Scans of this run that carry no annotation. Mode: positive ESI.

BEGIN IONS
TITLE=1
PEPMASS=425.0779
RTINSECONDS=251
80.947 88
140.105 105
198.137 101
296.192 99
332.120 109
345.243 109
385.232 89
388.254 93
423.244 132
425.081 999
END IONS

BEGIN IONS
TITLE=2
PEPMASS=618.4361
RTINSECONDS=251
101.059 402
117.089 198
191.128 224
263.182 202
310.178 211
347.181 211
599.022 213
601.412 400
615.080 238
618.440 999
END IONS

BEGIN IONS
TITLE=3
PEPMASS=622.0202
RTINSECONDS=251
103.036 62
147.100 63
289.939 56
351.966 72
476.005 55
543.049 67
558.025 58
618.437 108
619.450 61
622.029 999
END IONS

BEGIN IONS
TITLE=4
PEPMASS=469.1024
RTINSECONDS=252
89.061 112
133.088 248
158.088 149
177.112 132
193.045 113
228.119 129
373.276 117
451.196 99
467.447 104
469.106 999
END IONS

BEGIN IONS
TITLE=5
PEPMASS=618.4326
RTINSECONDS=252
147.102 402
267.938 217
289.945 205
329.958 212
405.248 210
419.126 250
540.026 329
558.032 217
601.419 999
616.223 202
END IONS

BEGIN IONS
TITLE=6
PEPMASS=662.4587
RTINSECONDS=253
118.059 999
191.121 540
228.117 556
235.082 717
270.165 701
325.101 733
333.954 564
389.035 669
447.044 677
466.929 548
END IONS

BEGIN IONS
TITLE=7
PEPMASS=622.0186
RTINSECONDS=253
133.088 64
227.982 82
269.933 71
365.978 67
573.277 84
601.408 60
607.437 58
618.432 120
619.450 90
622.025 999
END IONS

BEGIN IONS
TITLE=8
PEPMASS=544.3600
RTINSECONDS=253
89.059 543
101.059 437
133.081 626
149.020 298
177.107 781
221.138 375
237.073 310
502.182 290
510.007 308
544.366 999
END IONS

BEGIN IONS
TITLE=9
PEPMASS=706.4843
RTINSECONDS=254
80.052 742
89.058 999
103.076 693
133.087 601
144.099 558
147.101 644
247.085 613
373.186 601
375.208 686
599.356 588
END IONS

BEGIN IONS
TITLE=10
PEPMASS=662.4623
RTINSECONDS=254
101.058 127
109.063 142
117.090 175
133.081 164
205.139 215
237.078 119
325.190 151
385.097 121
386.029 145
662.465 999
END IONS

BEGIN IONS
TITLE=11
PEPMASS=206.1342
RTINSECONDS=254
117.928 52
143.102 55
164.149 108
170.114 77
187.116 127
188.124 112
206.136 999
END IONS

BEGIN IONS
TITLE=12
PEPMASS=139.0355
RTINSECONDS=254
95.049 92
121.026 132
139.039 999
END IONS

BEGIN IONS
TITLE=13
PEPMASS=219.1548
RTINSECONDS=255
109.101 113
127.110 741
201.148 999
202.150 113
END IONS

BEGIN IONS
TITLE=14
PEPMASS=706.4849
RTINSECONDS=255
103.088 505
147.101 999
177.116 870
293.188 541
353.040 535
367.147 541
373.194 969
385.995 617
414.255 535
704.453 558
END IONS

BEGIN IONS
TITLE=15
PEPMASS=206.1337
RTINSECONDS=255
76.073 109
170.114 188
188.124 70
206.136 999
END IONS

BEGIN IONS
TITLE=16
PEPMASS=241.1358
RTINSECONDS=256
162.136 805
175.107 999
177.153 536
179.140 496
183.170 731
207.140 471
223.995 609
END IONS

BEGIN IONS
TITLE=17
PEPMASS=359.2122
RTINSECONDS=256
199.140 310
203.177 999
273.219 423
277.180 220
301.211 470
305.165 241
319.225 551
339.240 218
341.207 558
342.215 259
END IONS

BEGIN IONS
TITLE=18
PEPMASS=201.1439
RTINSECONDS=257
115.978 191
141.124 289
183.122 169
201.142 999
END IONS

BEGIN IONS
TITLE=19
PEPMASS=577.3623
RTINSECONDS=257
133.082 269
134.094 466
237.077 325
241.138 413
299.154 751
357.192 264
359.220 999
546.829 272
568.276 290
575.291 288
END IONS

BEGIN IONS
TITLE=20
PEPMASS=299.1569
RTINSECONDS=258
151.052 711
159.098 804
217.165 787
224.056 982
254.094 668
257.256 559
273.109 660
275.233 999
281.209 745
283.200 576
END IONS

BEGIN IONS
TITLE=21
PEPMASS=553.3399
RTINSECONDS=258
89.062 77
193.053 67
231.178 127
232.173 97
232.189 87
237.069 100
252.237 79
274.921 70
277.179 999
278.181 212
END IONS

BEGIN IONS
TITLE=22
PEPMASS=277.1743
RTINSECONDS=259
109.063 33
149.092 56
161.092 24
173.134 23
213.165 97
231.172 226
232.173 23
259.167 127
260.172 26
277.177 999
END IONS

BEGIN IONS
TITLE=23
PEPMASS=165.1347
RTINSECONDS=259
82.065 229
86.896 91
95.082 72
96.079 288
97.095 72
111.115 999
138.126 686
139.130 120
149.058 71
165.135 464
END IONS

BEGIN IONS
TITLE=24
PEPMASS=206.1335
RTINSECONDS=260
111.113 162
138.125 586
139.124 59
145.109 87
149.069 61
165.136 999
183.145 184
184.155 49
188.125 125
189.128 178
END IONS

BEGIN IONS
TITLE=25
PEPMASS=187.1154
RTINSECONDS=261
127.084 30
128.094 139
128.948 183
138.069 165
163.111 383
165.109 135
181.127 128
181.951 133
187.117 999
END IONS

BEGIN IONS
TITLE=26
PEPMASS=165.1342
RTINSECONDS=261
111.115 339
112.119 162
124.072 260
138.125 999
165.132 175
END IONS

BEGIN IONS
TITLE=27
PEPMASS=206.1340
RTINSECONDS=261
102.053 112
111.114 87
137.065 95
140.071 37
147.118 93
165.139 128
170.110 33
188.119 73
206.138 999
END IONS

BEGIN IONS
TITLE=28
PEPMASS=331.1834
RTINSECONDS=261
131.081 30
171.078 76
203.105 425
204.108 123
215.110 55
227.143 85
229.122 46
267.172 42
313.180 72
331.188 999
END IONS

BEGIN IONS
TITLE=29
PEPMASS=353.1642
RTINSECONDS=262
101.057 149
148.116 149
165.086 132
173.127 150
203.196 149
213.126 152
269.185 174
277.198 135
305.211 132
353.167 999
END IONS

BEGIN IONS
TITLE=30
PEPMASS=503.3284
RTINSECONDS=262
133.084 798
170.067 687
177.110 687
236.067 805
250.176 812
253.190 722
295.238 999
325.144 777
416.210 868
427.227 874
END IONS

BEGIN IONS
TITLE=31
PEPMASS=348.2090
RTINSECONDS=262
202.129 189
203.108 379
204.103 273
225.126 244
227.144 198
242.158 347
303.189 242
315.191 189
331.193 999
332.193 282
END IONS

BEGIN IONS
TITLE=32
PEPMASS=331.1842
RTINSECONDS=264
133.102 309
151.070 316
165.085 290
181.114 283
203.103 283
215.104 378
269.192 654
303.194 518
315.191 309
331.186 999
END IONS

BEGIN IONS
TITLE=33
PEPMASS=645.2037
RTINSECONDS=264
177.114 804
234.020 999
237.089 769
265.163 769
333.221 981
353.250 733
460.238 804
513.318 840
612.994 822
622.330 804
END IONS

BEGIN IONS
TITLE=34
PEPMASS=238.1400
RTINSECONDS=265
151.072 81
164.040 78
174.083 44
178.118 761
187.148 57
238.141 999
END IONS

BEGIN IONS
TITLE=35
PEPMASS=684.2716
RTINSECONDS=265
193.046 417
275.154 189
333.206 191
385.089 999
429.118 393
667.249 248
668.258 211
674.328 195
681.450 185
682.441 239
END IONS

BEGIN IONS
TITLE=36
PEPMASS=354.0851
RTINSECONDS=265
161.116 91
168.081 75
184.998 177
225.057 81
228.120 71
233.115 74
249.187 67
308.232 67
320.102 66
354.090 999
END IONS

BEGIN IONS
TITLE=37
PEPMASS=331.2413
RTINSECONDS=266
95.084 66
157.126 72
161.089 69
185.117 83
211.148 73
277.217 136
295.226 999
296.221 182
303.191 132
313.228 65
END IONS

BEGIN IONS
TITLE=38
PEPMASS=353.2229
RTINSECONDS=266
103.071 310
169.086 245
175.009 327
185.012 259
270.196 261
305.210 264
319.186 272
334.247 261
351.211 289
353.228 999
END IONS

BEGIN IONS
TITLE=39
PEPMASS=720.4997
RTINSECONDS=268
181.067 999
193.051 697
237.076 640
270.119 647
333.166 784
373.199 654
503.327 798
513.354 805
528.310 726
586.704 704
END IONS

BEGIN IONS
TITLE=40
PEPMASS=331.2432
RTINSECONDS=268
95.014 306
149.066 328
165.129 310
185.126 447
243.212 310
269.183 671
285.181 656
287.193 303
295.229 999
315.153 585
END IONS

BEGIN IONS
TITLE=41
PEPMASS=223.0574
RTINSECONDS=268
134.940 533
159.967 559
163.013 736
168.094 711
196.133 508
207.033 999
208.029 593
214.050 118
END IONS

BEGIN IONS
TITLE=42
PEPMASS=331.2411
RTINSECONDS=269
95.083 202
135.119 135
185.114 247
239.148 145
277.214 575
295.153 141
295.228 999
296.238 277
313.237 315
331.243 149
END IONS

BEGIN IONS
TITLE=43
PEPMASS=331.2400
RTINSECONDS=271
133.099 361
149.063 345
159.079 449
227.139 377
258.138 357
258.196 590
270.248 373
295.226 999
295.256 333
313.238 461
END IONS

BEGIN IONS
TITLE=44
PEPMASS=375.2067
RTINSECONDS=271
130.054 39
176.119 47
177.112 40
180.081 49
198.024 49
268.223 47
345.162 53
351.126 42
373.197 139
375.212 999
END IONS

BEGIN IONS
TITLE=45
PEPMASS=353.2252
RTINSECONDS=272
159.113 96
243.210 282
261.221 303
272.204 107
289.214 560
290.219 120
307.223 134
308.233 95
317.213 125
335.221 999
END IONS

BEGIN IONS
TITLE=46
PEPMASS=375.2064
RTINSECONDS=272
105.078 70
188.915 79
189.088 72
198.135 120
247.153 88
258.821 75
324.196 72
364.803 85
373.194 227
375.208 999
END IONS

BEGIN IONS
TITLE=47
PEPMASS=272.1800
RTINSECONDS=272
119.087 173
123.113 218
195.136 748
207.080 233
213.091 215
240.229 176
244.926 197
255.157 999
256.149 185
270.245 188
END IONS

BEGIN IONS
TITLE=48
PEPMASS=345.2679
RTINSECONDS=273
99.077 44
137.135 41
226.214 999
227.220 98
239.160 46
345.272 685
END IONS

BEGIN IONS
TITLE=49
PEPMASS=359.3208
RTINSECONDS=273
140.047 190
191.039 224
240.226 999
241.237 174
255.218 182
305.219 224
307.191 161
307.250 216
323.218 219
357.193 166
END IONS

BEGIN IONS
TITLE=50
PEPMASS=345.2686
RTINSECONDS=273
137.106 41
226.213 999
227.213 82
293.209 49
299.271 43
345.273 670
END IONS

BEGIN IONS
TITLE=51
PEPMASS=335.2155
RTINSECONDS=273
175.144 442
247.169 401
255.203 383
270.192 408
271.206 697
283.175 352
289.216 837
316.197 302
333.201 392
335.217 999
END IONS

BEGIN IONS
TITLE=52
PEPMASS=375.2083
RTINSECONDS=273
234.098 120
256.227 83
295.332 115
296.056 157
311.224 118
335.214 109
337.186 85
342.214 84
373.198 154
375.212 999
END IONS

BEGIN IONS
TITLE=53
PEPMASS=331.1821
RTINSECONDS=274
203.106 175
209.935 201
229.165 259
241.197 177
245.189 172
258.207 177
287.202 212
295.173 188
315.192 362
331.185 999
END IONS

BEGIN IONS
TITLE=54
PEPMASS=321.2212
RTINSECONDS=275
85.026 999
91.037 187
97.026 241
109.027 170
109.099 168
125.091 165
145.048 812
163.061 477
235.154 166
319.222 178
END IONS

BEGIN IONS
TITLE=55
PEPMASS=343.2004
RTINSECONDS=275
159.114 344
226.213 999
228.077 384
232.031 324
261.157 510
271.090 536
323.115 377
325.224 384
326.197 510
326.232 510
END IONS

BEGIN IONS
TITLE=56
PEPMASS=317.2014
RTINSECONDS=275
166.090 128
173.127 128
197.124 122
211.145 124
215.144 136
271.204 285
272.205 114
289.214 136
315.225 122
317.205 999
END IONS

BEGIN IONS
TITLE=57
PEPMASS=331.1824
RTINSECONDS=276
203.096 643
230.174 391
255.130 478
267.258 426
277.191 408
287.192 461
288.253 421
303.184 517
315.196 934
329.284 999
END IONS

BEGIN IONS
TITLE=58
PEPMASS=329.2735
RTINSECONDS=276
84.078 369
129.102 392
175.110 420
225.122 363
225.170 494
227.193 420
266.248 999
267.185 500
293.217 414
327.196 511
END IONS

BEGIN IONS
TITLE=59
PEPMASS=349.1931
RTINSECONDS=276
132.091 162
155.106 164
217.119 289
217.154 176
241.194 221
287.199 187
305.210 230
314.196 182
333.204 999
347.187 338
END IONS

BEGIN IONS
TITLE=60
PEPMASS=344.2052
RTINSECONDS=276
240.229 999
241.233 138
END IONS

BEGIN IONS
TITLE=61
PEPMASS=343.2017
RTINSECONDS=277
240.230 999
241.234 121
END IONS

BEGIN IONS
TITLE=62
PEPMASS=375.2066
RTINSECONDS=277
133.081 219
189.119 288
228.127 171
229.166 183
277.154 190
301.193 183
329.278 171
352.952 195
371.148 180
373.196 999
END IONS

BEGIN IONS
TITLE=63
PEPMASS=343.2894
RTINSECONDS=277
240.230 999
241.234 153
343.294 250
END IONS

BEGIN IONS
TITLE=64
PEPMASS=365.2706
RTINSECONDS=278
166.092 75
233.111 117
257.191 142
262.217 109
307.263 308
333.208 118
349.196 91
349.246 80
363.180 77
365.276 999
END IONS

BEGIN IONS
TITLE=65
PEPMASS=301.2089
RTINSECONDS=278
121.068 947
125.096 752
133.102 886
147.115 999
193.124 607
199.082 731
213.163 680
253.156 834
284.207 587
285.175 793
END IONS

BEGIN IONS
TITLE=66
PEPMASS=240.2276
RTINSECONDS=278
85.031 195
109.098 183
137.096 92
149.135 27
179.139 95
187.139 122
194.159 181
197.151 149
240.230 999
END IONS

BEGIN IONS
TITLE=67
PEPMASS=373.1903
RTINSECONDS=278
96.090 207
206.148 213
219.085 193
268.225 219
290.243 196
307.915 193
339.203 351
351.219 230
371.186 322
371.238 999
END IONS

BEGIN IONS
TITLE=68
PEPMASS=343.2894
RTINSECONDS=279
240.230 999
241.233 179
343.293 255
END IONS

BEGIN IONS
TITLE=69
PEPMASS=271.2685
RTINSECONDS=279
137.124 43
186.971 79
192.897 42
197.137 61
235.171 45
240.231 815
241.231 92
254.246 76
255.255 45
271.272 999
END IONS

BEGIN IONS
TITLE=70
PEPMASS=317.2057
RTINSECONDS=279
163.109 128
177.099 120
201.162 127
225.164 176
231.007 115
243.167 165
255.200 172
271.207 401
289.216 114
317.209 999
END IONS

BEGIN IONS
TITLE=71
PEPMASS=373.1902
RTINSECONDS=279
234.196 503
261.223 529
279.232 496
295.211 404
296.207 437
344.191 437
354.263 642
355.181 999
371.128 331
371.243 880
END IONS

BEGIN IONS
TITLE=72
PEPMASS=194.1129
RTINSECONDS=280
136.870 43
139.154 54
151.938 105
175.102 120
176.084 97
194.115 999
END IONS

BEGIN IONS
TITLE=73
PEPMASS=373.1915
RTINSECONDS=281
214.184 133
229.120 120
295.223 156
301.176 160
312.692 176
325.213 160
347.180 172
354.257 202
371.241 215
373.195 999
END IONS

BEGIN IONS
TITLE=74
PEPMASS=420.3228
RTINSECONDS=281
191.122 166
207.132 141
269.229 130
270.198 139
352.969 139
359.217 226
360.218 141
388.236 129
406.284 146
420.329 999
END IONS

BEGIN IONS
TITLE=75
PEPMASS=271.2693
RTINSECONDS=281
165.073 159
196.144 191
199.141 159
201.053 222
209.089 202
240.226 999
241.250 159
253.185 234
254.254 225
271.270 912
END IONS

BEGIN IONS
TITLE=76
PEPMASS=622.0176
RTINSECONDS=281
167.069 550
206.134 544
237.080 588
287.940 569
411.989 613
413.203 519
435.161 563
456.002 999
562.195 531
619.687 778
END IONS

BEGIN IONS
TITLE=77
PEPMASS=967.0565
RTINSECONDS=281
196.107 103
228.114 203
334.144 105
355.192 157
370.165 105
461.007 105
677.981 152
922.012 999
923.008 149
948.568 153
END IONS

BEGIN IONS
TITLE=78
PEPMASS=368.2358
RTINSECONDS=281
107.084 331
167.103 999
168.108 590
173.138 254
285.178 378
287.201 294
305.219 296
333.205 507
349.196 380
351.219 405
END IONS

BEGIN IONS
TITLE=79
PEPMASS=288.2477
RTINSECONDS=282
89.023 120
109.066 119
167.108 123
227.152 120
242.238 465
243.207 113
271.128 107
286.301 149
286.320 118
288.251 999
END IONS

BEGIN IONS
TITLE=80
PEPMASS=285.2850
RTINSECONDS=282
105.069 40
151.072 42
223.176 37
226.103 41
239.133 61
240.230 560
241.197 53
241.248 52
244.223 36
285.288 999
END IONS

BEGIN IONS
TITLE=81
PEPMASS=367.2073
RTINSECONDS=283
107.082 464
147.077 233
165.089 204
167.104 999
168.107 211
285.182 227
320.150 199
321.185 236
332.209 193
350.205 190
END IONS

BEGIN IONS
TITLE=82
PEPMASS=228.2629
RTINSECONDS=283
121.098 18
159.104 16
178.991 23
201.160 16
222.849 18
228.267 999
END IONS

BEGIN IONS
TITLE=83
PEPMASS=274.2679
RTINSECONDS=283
130.069 32
149.130 44
209.126 54
211.040 36
215.046 38
227.156 33
229.152 51
237.096 38
256.267 53
274.270 999
END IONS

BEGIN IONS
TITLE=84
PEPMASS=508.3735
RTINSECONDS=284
89.051 572
134.989 533
146.080 703
177.111 504
202.116 504
288.264 485
294.196 999
344.029 485
467.146 548
492.345 529
END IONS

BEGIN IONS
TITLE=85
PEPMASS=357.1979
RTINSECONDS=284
203.183 141
212.155 116
216.064 138
274.041 112
276.197 141
301.185 113
308.155 109
355.155 140
355.185 116
357.203 999
END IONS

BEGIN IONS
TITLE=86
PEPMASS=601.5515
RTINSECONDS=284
178.120 228
228.068 296
240.231 507
301.152 216
301.280 999
302.274 230
313.180 322
323.161 216
529.315 310
598.437 225
END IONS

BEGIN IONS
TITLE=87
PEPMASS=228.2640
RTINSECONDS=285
105.069 36
173.131 33
187.115 27
190.117 37
199.149 43
201.971 30
211.033 13
214.042 21
228.265 999
END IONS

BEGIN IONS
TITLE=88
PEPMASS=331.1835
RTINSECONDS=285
159.116 404
165.086 400
183.113 404
203.105 999
252.979 368
261.105 381
267.182 372
290.139 368
313.201 372
329.202 381
END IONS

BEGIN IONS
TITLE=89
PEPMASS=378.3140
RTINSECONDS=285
132.104 353
195.920 325
215.928 414
222.032 333
231.139 305
271.168 305
286.270 999
306.252 333
361.221 646
376.341 516
END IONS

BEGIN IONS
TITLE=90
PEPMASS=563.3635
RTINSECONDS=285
133.082 999
177.052 467
228.123 570
241.179 325
301.207 325
357.184 467
359.180 352
395.175 371
490.703 383
516.852 394
END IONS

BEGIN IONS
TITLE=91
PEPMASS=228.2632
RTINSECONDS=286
80.944 21
105.109 44
145.928 28
147.079 35
159.965 17
197.991 29
204.964 30
209.188 24
211.104 26
228.266 999
END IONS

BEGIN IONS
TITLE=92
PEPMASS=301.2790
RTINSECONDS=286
123.117 71
168.062 54
171.114 56
173.126 53
211.089 56
211.859 56
240.229 999
241.231 215
255.158 54
256.217 59
END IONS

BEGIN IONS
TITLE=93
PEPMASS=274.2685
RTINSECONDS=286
82.029 80
189.091 55
189.120 71
212.236 177
213.205 50
213.236 131
255.211 77
257.142 62
257.200 56
274.272 999
END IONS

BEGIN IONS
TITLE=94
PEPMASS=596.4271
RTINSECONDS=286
190.108 98
206.054 69
211.144 86
221.147 63
270.241 115
276.173 65
382.236 75
383.244 90
473.138 63
596.435 999
END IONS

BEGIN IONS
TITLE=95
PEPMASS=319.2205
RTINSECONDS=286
157.096 187
173.128 182
193.121 176
212.235 999
213.237 393
256.214 219
273.233 205
274.222 289
301.217 598
319.223 720
END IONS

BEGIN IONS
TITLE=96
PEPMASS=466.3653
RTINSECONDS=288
103.076 32
117.052 34
176.126 71
228.228 39
238.221 41
270.238 31
330.295 178
379.175 39
464.360 50
466.371 999
END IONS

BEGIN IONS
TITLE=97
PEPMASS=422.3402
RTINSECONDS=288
87.044 272
102.072 282
198.185 210
211.760 213
247.092 269
371.237 312
385.276 290
398.186 234
414.751 197
420.325 999
END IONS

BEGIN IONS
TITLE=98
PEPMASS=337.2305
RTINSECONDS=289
245.225 439
255.207 272
273.219 999
274.222 258
291.231 562
301.213 709
302.218 186
319.226 546
320.229 222
337.234 502
END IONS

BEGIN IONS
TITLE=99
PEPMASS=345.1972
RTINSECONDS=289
96.089 147
105.053 121
127.116 150
231.130 114
255.041 95
271.211 131
281.223 157
310.179 101
343.201 483
345.201 999
END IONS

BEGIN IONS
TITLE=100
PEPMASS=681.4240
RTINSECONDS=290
294.244 196
319.223 171
331.247 157
343.182 547
345.203 999
346.206 228
349.190 189
353.230 349
359.222 161
681.426 203
END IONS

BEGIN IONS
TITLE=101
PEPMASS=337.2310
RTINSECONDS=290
201.159 169
245.225 999
255.208 395
273.219 734
291.231 499
301.216 679
317.207 222
319.222 681
335.219 252
337.235 356
END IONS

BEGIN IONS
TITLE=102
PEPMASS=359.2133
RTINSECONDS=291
159.072 65
195.120 54
226.219 193
259.188 88
299.196 54
312.999 65
317.177 71
341.220 83
357.204 999
359.219 583
END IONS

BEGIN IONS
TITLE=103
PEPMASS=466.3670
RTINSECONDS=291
140.061 85
159.101 79
245.051 83
405.302 166
427.127 100
429.152 85
448.285 94
463.811 95
464.315 118
466.374 999
END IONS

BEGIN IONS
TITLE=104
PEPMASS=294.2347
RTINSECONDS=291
138.067 197
140.077 160
145.075 294
163.115 154
169.118 152
251.977 158
252.988 204
257.187 146
261.175 152
294.236 999
END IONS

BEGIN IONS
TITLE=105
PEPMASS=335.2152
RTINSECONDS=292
113.095 355
145.100 191
159.114 228
198.132 171
253.192 236
271.203 999
273.217 323
289.214 704
307.227 646
317.213 280
END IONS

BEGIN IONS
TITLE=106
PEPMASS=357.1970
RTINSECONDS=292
83.080 330
145.096 234
167.069 247
191.125 207
197.093 287
240.167 231
255.145 299
339.227 351
355.175 222
357.197 999
END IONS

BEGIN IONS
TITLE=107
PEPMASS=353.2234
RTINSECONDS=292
167.109 544
243.201 408
245.227 320
288.198 280
290.213 264
307.229 311
318.219 316
319.228 549
333.204 999
335.218 478
END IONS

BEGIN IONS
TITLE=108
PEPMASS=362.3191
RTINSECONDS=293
167.109 61
212.236 999
213.232 70
226.216 68
227.214 52
256.262 49
291.243 51
301.105 52
325.161 49
343.243 47
END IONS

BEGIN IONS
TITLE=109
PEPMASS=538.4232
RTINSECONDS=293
215.156 34
256.261 66
257.269 54
300.288 56
302.152 32
363.201 36
388.336 146
520.402 38
536.436 32
538.427 999
END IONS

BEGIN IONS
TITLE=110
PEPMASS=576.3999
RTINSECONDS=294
103.035 125
133.087 116
171.064 117
227.134 122
228.122 124
246.094 123
331.182 174
360.205 122
408.221 423
576.408 999
END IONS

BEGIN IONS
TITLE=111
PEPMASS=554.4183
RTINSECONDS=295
90.058 36
202.168 38
206.049 36
207.030 44
242.243 131
314.269 54
374.320 142
473.322 37
552.422 60
554.426 999
END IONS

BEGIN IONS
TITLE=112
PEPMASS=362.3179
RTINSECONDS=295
133.094 397
163.072 287
171.100 323
184.159 307
212.234 999
213.244 704
216.127 385
225.161 366
237.157 346
301.217 267
END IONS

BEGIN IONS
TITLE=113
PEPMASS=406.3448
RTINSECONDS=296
175.104 21
212.235 482
213.239 44
256.233 20
406.351 999
END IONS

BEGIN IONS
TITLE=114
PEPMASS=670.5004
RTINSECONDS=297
240.264 30
354.220 64
357.202 30
388.340 75
432.365 124
433.370 28
476.394 110
477.397 38
520.424 77
670.508 999
END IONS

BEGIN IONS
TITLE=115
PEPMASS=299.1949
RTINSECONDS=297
121.098 18
145.100 60
185.130 16
193.124 22
211.150 14
253.194 23
255.210 33
285.188 14
297.186 42
299.198 999
END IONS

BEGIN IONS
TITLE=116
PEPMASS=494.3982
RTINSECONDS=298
129.058 26
130.061 21
183.172 19
212.236 282
291.046 20
316.191 19
321.204 21
348.192 22
482.798 24
494.402 999
END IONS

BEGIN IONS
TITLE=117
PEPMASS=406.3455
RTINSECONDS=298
117.052 67
159.104 66
171.136 67
212.231 251
213.236 141
227.141 69
359.248 78
388.355 78
404.297 68
406.351 999
END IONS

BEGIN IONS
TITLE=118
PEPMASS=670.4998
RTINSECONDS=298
238.247 120
252.084 78
326.039 86
357.201 127
432.369 107
476.394 147
503.271 88
622.035 100
668.513 79
670.506 999
END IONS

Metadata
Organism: Homo sapiens
Acquired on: maXis
Preparation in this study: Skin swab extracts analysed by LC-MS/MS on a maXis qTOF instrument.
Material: skin swab extract
Title: skin swabs
Keywords: skin swabs, lesions
